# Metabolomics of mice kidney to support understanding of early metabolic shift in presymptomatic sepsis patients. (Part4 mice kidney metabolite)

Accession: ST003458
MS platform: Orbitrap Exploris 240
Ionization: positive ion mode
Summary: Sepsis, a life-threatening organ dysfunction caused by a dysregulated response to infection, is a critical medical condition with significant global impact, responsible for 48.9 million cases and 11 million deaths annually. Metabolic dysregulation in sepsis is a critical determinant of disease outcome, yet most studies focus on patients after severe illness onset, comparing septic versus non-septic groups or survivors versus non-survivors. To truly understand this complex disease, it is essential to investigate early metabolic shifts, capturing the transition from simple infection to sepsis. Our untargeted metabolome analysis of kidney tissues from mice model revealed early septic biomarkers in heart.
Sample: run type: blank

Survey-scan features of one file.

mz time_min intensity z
151.112 7.28 9.0e5 -
211.094 7.28 7.8e5 -
779.143 7.28 7.6e5 -
867.222 7.28 7.2e5 -
133.101 7.28 6.5e5 -
202.144 7.28 5.4e5 -
868.692 7.28 5.3e5 -
189.112 7.28 5.1e5 -
203.128 7.28 5.1e5 -
93.070 7.28 4.9e5 -
225.043 7.29 2.7e6 -
776.148 7.29 2.4e6 1
776.358 7.29 2.4e6 1
231.207 7.29 2.4e6 -
776.411 7.29 2.2e6 1
819.211 7.29 2.0e6 1
776.096 7.29 1.8e6 1
737.491 7.29 1.7e6 1
776.043 7.29 1.5e6 1
737.642 7.29 1.5e6 -
265.035 7.29 1.5e6 -
819.155 7.29 1.4e6 3
867.340 7.29 1.4e6 -
737.440 7.29 1.3e6 1
819.100 7.29 1.1e6 3
779.092 7.29 9.5e5 -
867.282 7.29 9.2e5 -
921.548 7.29 9.1e5 -
775.990 7.29 8.8e5 1
820.488 7.29 7.2e5 -
737.292 7.29 6.8e5 -
820.655 7.29 6.1e5 1
227.022 7.29 6.0e5 -
867.693 7.29 5.8e5 -
921.423 7.29 5.4e5 -
737.742 7.29 5.3e5 2
868.810 7.29 5.0e5 -
819.655 7.29 5.0e5 2
778.934 7.29 4.9e5 -
776.306 7.30 3.8e6 1
367.238 7.30 2.6e6 1
776.253 7.30 2.4e6 1
819.323 7.30 2.3e6 1
819.377 7.30 2.2e6 1
819.266 7.30 2.1e6 1
737.591 7.30 1.3e6 1
776.516 7.30 1.2e6 1
737.541 7.30 1.2e6 1
867.517 7.30 1.1e6 -
737.341 7.30 1.0e6 -
776.464 7.30 1.0e6 1
776.570 7.30 1.0e6 1
737.391 7.30 9.7e5 -
819.600 7.30 9.5e5 1
867.575 7.30 9.2e5 1
820.433 7.30 8.4e5 1
921.672 7.30 8.3e5 -
921.484 7.30 7.4e5 -
921.610 7.30 6.7e5 -
921.735 7.30 6.5e5 -
819.045 7.30 6.3e5 1
822.262 7.30 5.7e5 -
867.753 7.30 5.1e5 1
778.987 7.30 5.1e5 -
776.201 7.31 2.2e6 -
819.544 7.31 1.4e6 1
867.399 7.31 1.1e6 -
867.634 7.31 8.7e5 1
737.691 7.31 7.6e5 -
921.798 7.31 5.1e5 -
822.319 7.31 5.0e5 -
819.712 7.31 4.8e5 1
163.133 7.33 1.7e7 1
107.070 7.33 7.5e6 -
89.060 7.33 5.2e6 -
101.096 7.33 2.0e6 -
867.458 7.33 1.4e6 -
172.133 7.33 1.4e6 -
227.125 7.33 1.3e6 -
185.115 7.33 1.2e6 -
155.107 7.33 7.8e5 -
83.085 7.33 6.0e5 -
195.099 7.33 6.0e5 -
776.675 7.33 5.4e5 -
198.149 7.36 8.5e5 -
186.149 7.37 6.1e5 -
171.149 7.38 3.9e7 1
322.210 7.38 5.7e6 1
300.228 7.38 4.1e6 -
255.207 7.38 2.7e6 -
89.071 7.38 2.0e6 -
177.127 7.38 1.0e6 -
200.165 7.39 5.0e6 1
222.146 7.39 3.3e6 -
254.173 7.39 2.8e6 -
183.138 7.39 1.1e6 -
207.159 7.39 9.4e5 -
201.149 7.39 7.1e5 -
225.043 7.40 2.2e6 -
95.085 7.40 1.3e6 -
265.036 7.40 1.2e6 -
113.096 7.40 6.2e5 -
227.022 7.40 5.4e5 -
289.212 7.41 9.0e5 -
243.207 7.41 6.2e5 -
350.181 7.44 1.6e6 -
355.137 7.44 6.5e5 -
273.133 7.44 5.6e5 -
255.157 7.48 7.9e5 -
309.227 7.48 7.5e5 -
187.126 7.55 1.3e7 1
88.021 7.55 6.5e5 -
212.165 7.56 1.2e6 -
214.090 7.57 4.0e6 1
236.072 7.57 9.0e5 -
158.027 7.57 9.0e5 -
197.151 7.58 9.8e5 -
109.065 7.58 6.5e5 -
364.197 7.59 7.7e6 1
369.152 7.59 2.2e6 -
287.149 7.59 2.1e6 -
214.180 7.59 1.8e6 -
347.170 7.59 1.3e6 -
236.162 7.59 1.1e6 -
268.188 7.59 8.7e5 -
684.417 7.59 5.4e5 -
216.196 7.61 7.7e5 -
238.178 7.61 4.9e5 -
181.122 7.62 9.8e5 -
461.291 7.62 9.4e5 2
203.128 7.62 8.4e5 -
439.278 7.62 7.1e5 2
483.304 7.63 1.1e6 -
505.317 7.63 1.0e6 2
284.295 7.63 5.4e5 -
246.243 7.65 6.6e6 1
381.254 7.65 1.3e6 1
527.330 7.65 9.0e5 2
549.344 7.65 8.8e5 2
571.357 7.65 6.7e5 -
87.044 7.66 2.7e6 -
205.143 7.66 1.5e6 -
593.370 7.66 5.0e5 -
332.161 7.67 2.5e6 1
257.222 7.67 1.2e6 -
241.141 7.67 8.3e5 -
144.138 7.67 7.9e5 -
186.149 7.67 6.3e5 -
337.116 7.67 6.3e5 -
187.133 7.67 4.9e5 -
315.134 7.68 7.3e5 -
163.075 7.69 8.9e5 -
259.238 7.71 1.7e6 -
226.180 7.72 1.3e7 1
244.191 7.72 4.7e6 1
266.173 7.72 1.9e6 -
529.385 7.72 7.1e5 -
267.195 7.72 5.5e5 -
299.062 7.73 2.2e6 -
495.224 7.73 1.5e6 1
378.212 7.73 1.4e6 -
339.054 7.73 1.1e6 -
300.061 7.73 5.1e5 -
192.138 7.73 4.9e5 -
199.180 7.75 5.0e5 -
228.196 7.76 7.7e7 1
250.178 7.76 2.6e7 1
282.204 7.76 2.4e7 1
87.080 7.76 1.9e7 -
211.169 7.76 6.7e6 1
193.159 7.76 6.4e6 1
175.148 7.76 3.9e6 1
229.180 7.76 2.9e6 1
266.152 7.76 2.8e6 1
298.178 7.76 1.9e6 -
243.195 7.76 1.6e6 -
177.055 7.76 1.2e6 -
242.212 7.76 1.1e6 -
227.212 7.76 9.8e5 -
163.112 7.76 7.5e5 -
109.101 7.76 6.3e5 -
255.159 7.78 5.6e5 -
346.222 7.81 8.8e5 -
223.064 7.82 6.1e7 -
87.080 7.82 2.3e7 -
263.056 7.82 1.2e7 -
224.063 7.82 7.6e6 1
225.061 7.82 5.9e6 -
225.043 7.82 2.3e6 -
237.079 7.82 1.7e6 -
264.055 7.82 1.6e6 -
265.053 7.82 1.1e6 -
207.032 7.82 8.6e5 -
279.030 7.82 7.8e5 -
239.059 7.82 6.7e5 -
241.038 7.82 4.8e5 -
448.218 7.83 2.0e6 1
240.196 7.83 5.3e5 -
265.104 7.84 1.2e6 -
170.154 7.84 7.4e5 -
